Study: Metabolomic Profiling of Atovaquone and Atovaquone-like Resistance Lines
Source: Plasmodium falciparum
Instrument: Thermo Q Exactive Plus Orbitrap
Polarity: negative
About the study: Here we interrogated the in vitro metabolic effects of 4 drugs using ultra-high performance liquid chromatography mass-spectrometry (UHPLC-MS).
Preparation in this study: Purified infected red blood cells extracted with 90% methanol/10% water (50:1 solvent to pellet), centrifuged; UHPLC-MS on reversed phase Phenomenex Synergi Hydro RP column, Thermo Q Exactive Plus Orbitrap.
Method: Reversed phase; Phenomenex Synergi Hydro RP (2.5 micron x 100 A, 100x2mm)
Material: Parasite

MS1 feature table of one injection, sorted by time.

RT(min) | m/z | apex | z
18.26 | 598.444 | 6.5e4 | -
18.26 | 403.282 | 6.3e4 | -
18.26 | 413.339 | 6.2e4 | -
18.26 | 347.234 | 4.7e4 | -
18.27 | 526.386 | 3.1e5 | 1
18.28 | 428.313 | 2.3e5 | 1
18.28 | 301.213 | 1.4e5 | 1
18.28 | 380.206 | 8.5e4 | -
18.28 | 557.381 | 5.6e4 | -
18.29 | 270.244 | 2.8e5 | -
18.29 | 352.213 | 1.3e5 | 1
18.29 | 307.155 | 1.2e5 | -
18.29 | 495.308 | 9.0e4 | 1
18.29 | 335.211 | 8.0e4 | -
18.29 | 415.355 | 5.0e4 | -
18.30 | 356.281 | 1.1e5 | -
18.31 | 354.193 | 1.1e5 | -
18.31 | 360.293 | 4.9e4 | -
18.32 | 294.244 | 1.8e5 | 1
18.32 | 373.235 | 7.9e4 | -
18.32 | 287.150 | 5.3e4 | -
18.33 | 285.182 | 1.9e5 | 1
18.33 | 334.185 | 9.0e4 | -
18.33 | 255.160 | 6.5e4 | -
18.34 | 331.232 | 6.1e4 | -
18.35 | 510.391 | 2.2e5 | 1
18.35 | 342.193 | 1.2e5 | -
18.35 | 319.216 | 7.2e4 | -
18.35 | 315.193 | 4.9e4 | -
18.36 | 358.224 | 2.0e5 | 1
18.36 | 540.366 | 1.9e5 | -
18.36 | 344.208 | 1.2e5 | -
18.36 | 316.177 | 7.7e4 | -
18.36 | 328.250 | 5.4e4 | -
18.36 | 314.245 | 4.8e4 | -
18.36 | 333.189 | 4.8e4 | -
18.37 | 569.454 | 8.6e4 | 1
18.38 | 304.213 | 7.0e4 | -
18.40 | 311.234 | 2.1e5 | 1
18.40 | 483.308 | 1.2e5 | 1
18.41 | 284.151 | 2.7e5 | 1
18.41 | 538.386 | 2.4e5 | 1
18.41 | 340.250 | 7.4e4 | -
18.41 | 339.145 | 7.2e4 | -
18.41 | 277.145 | 4.8e4 | -
18.42 | 479.350 | 3.2e5 | 1
18.42 | 267.208 | 3.0e5 | 1
18.42 | 347.211 | 7.7e4 | -
18.42 | 333.201 | 6.3e4 | -
18.42 | 471.381 | 5.4e4 | -
18.43 | 269.140 | 1.2e5 | -
18.43 | 370.297 | 6.5e4 | -
18.43 | 288.174 | 4.8e4 | -
18.44 | 299.198 | 1.6e5 | -
18.44 | 255.172 | 1.2e5 | -
18.44 | 552.365 | 7.1e4 | -
18.44 | 438.334 | 5.5e4 | -
18.45 | 269.224 | 6.9e4 | -
18.45 | 310.166 | 6.2e4 | -
18.45 | 466.329 | 5.5e4 | -
18.45 | 449.300 | 4.7e4 | -
18.46 | 495.344 | 1.6e5 | 1
18.46 | 291.172 | 1.2e5 | -
18.46 | 386.328 | 1.1e5 | 1
18.46 | 352.286 | 8.1e4 | -
18.46 | 305.187 | 5.8e4 | -
18.46 | 332.164 | 5.4e4 | -
18.46 | 501.355 | 4.9e4 | -
18.47 | 353.318 | 9.6e4 | -
18.47 | 545.321 | 7.3e4 | -
18.47 | 381.313 | 5.0e4 | -
18.47 | 301.185 | 4.8e4 | -
18.48 | 264.161 | 1.5e5 | -
18.48 | 580.434 | 1.3e5 | 1
18.48 | 346.260 | 6.4e4 | -
18.49 | 252.161 | 2.8e5 | 1
18.49 | 378.190 | 1.7e5 | 1
18.49 | 358.205 | 1.3e5 | -
18.49 | 448.326 | 8.6e4 | -
18.49 | 340.177 | 7.6e4 | -
18.49 | 479.313 | 7.3e4 | -
18.49 | 250.145 | 6.5e4 | -
18.49 | 638.512 | 5.6e4 | -
18.49 | 382.297 | 5.5e4 | -
18.50 | 325.214 | 3.1e5 | 1
18.50 | 354.302 | 7.1e4 | -
18.50 | 515.370 | 4.8e4 | -
18.50 | 496.340 | 4.7e4 | -
18.51 | 594.449 | 1.8e5 | 1
18.51 | 329.281 | 8.2e4 | -
18.51 | 555.366 | 7.9e4 | -
18.51 | 596.465 | 7.8e4 | -
18.52 | 451.318 | 1.6e5 | 1
18.52 | 487.339 | 1.5e5 | 1
18.52 | 537.391 | 1.4e5 | -
18.52 | 272.151 | 1.2e5 | -
18.52 | 552.402 | 9.6e4 | 1
18.52 | 608.465 | 5.4e4 | -
18.52 | 535.376 | 5.3e4 | -
18.52 | 485.360 | 5.1e4 | -
18.53 | 503.311 | 3.3e5 | 1
18.53 | 539.370 | 3.2e5 | 1
18.53 | 489.295 | 2.7e5 | 1
18.53 | 521.360 | 2.3e5 | 1
18.53 | 550.386 | 1.3e5 | 1
18.53 | 493.365 | 1.1e5 | -
18.53 | 400.271 | 1.0e5 | -
18.53 | 520.376 | 7.5e4 | -
18.53 | 522.391 | 7.2e4 | -
18.53 | 499.357 | 6.4e4 | -
18.53 | 344.193 | 5.8e4 | -
18.54 | 394.976 | 2.4e5 | -
18.54 | 484.340 | 2.3e5 | 1
18.54 | 553.386 | 2.1e5 | 1
18.54 | 393.349 | 1.7e5 | 1
18.54 | 527.370 | 1.5e5 | 1
18.54 | 350.234 | 1.2e5 | -
18.54 | 483.344 | 1.2e5 | -
18.54 | 559.337 | 1.1e5 | -
18.54 | 450.334 | 6.7e4 | -
18.54 | 494.313 | 6.6e4 | -
18.54 | 404.167 | 5.3e4 | -
18.54 | 470.313 | 4.6e4 | -
18.55 | 453.370 | 2.8e5 | 1
18.55 | 471.344 | 1.6e5 | -
18.55 | 580.397 | 1.5e5 | 1
18.55 | 357.276 | 1.3e5 | -
18.55 | 427.354 | 1.3e5 | 1
18.55 | 470.332 | 1.2e5 | -
18.55 | 575.418 | 8.3e4 | -
18.55 | 592.397 | 7.8e4 | -
18.55 | 606.413 | 4.6e4 | -
18.56 | 566.381 | 1.1e5 | 1
18.56 | 636.496 | 9.6e4 | 1
18.56 | 568.397 | 7.6e4 | -
18.56 | 609.413 | 7.3e4 | -
18.56 | 366.193 | 7.1e4 | -
18.56 | 636.423 | 7.0e4 | -
18.56 | 370.243 | 6.5e4 | -
18.56 | 577.386 | 5.0e4 | -
18.56 | 254.213 | 5.0e4 | -
18.57 | 498.355 | 1.5e5 | -
18.57 | 593.381 | 1.4e5 | 1
18.57 | 554.381 | 1.1e5 | 1
18.57 | 582.376 | 8.3e4 | -
18.57 | 271.155 | 5.7e4 | -
18.58 | 566.454 | 2.7e5 | 1
18.58 | 341.208 | 2.4e5 | 1
18.58 | 401.215 | 2.1e5 | -
18.58 | 375.279 | 2.0e5 | 1
18.58 | 290.198 | 1.6e5 | -
18.58 | 404.242 | 1.5e5 | -
18.58 | 281.187 | 1.2e5 | -
18.58 | 277.192 | 1.0e5 | -
18.58 | 565.386 | 7.9e4 | -
18.58 | 438.323 | 5.0e4 | -
18.58 | 276.161 | 5.0e4 | -
18.58 | 404.300 | 4.9e4 | -
18.58 | 382.280 | 4.7e4 | -
18.59 | 257.187 | 3.2e5 | -
18.59 | 372.276 | 2.4e5 | 1
18.59 | 360.293 | 1.7e5 | -
18.59 | 384.312 | 1.6e5 | 1
18.59 | 262.181 | 1.5e5 | -
18.59 | 356.281 | 1.4e5 | -
18.59 | 388.271 | 1.3e5 | -
18.59 | 322.899 | 1.0e5 | -
18.59 | 422.292 | 8.8e4 | -
18.59 | 305.098 | 8.4e4 | -
18.59 | 264.137 | 7.0e4 | -
18.59 | 499.412 | 6.4e4 | -
18.59 | 360.200 | 6.2e4 | -
18.59 | 508.339 | 6.2e4 | -
18.59 | 566.417 | 5.9e4 | -
18.59 | 384.276 | 5.9e4 | -
18.59 | 535.448 | 5.9e4 | -
18.59 | 392.208 | 5.7e4 | -
18.59 | 638.403 | 4.9e4 | -
18.59 | 463.354 | 4.8e4 | -
18.59 | 460.268 | 4.8e4 | -
18.60 | 354.265 | 1.1e5 | -
18.60 | 412.307 | 6.6e4 | -
18.61 | 540.402 | 2.3e5 | 1
18.61 | 551.370 | 8.3e4 | -
18.61 | 352.250 | 7.7e4 | -
18.62 | 441.334 | 2.8e5 | 1
18.62 | 301.213 | 2.5e5 | 1
18.62 | 383.292 | 1.5e5 | 1
18.62 | 379.224 | 1.2e5 | -
18.62 | 390.227 | 1.2e5 | -
18.62 | 280.156 | 9.4e4 | -
18.62 | 595.397 | 8.7e4 | -
18.62 | 410.291 | 8.7e4 | -
18.62 | 341.985 | 8.3e4 | -
18.62 | 452.302 | 7.3e4 | -
18.62 | 382.260 | 7.0e4 | -
18.62 | 411.323 | 6.5e4 | -
18.62 | 513.427 | 5.6e4 | -
18.62 | 251.126 | 5.1e4 | -
18.63 | 370.224 | 1.9e5 | 1
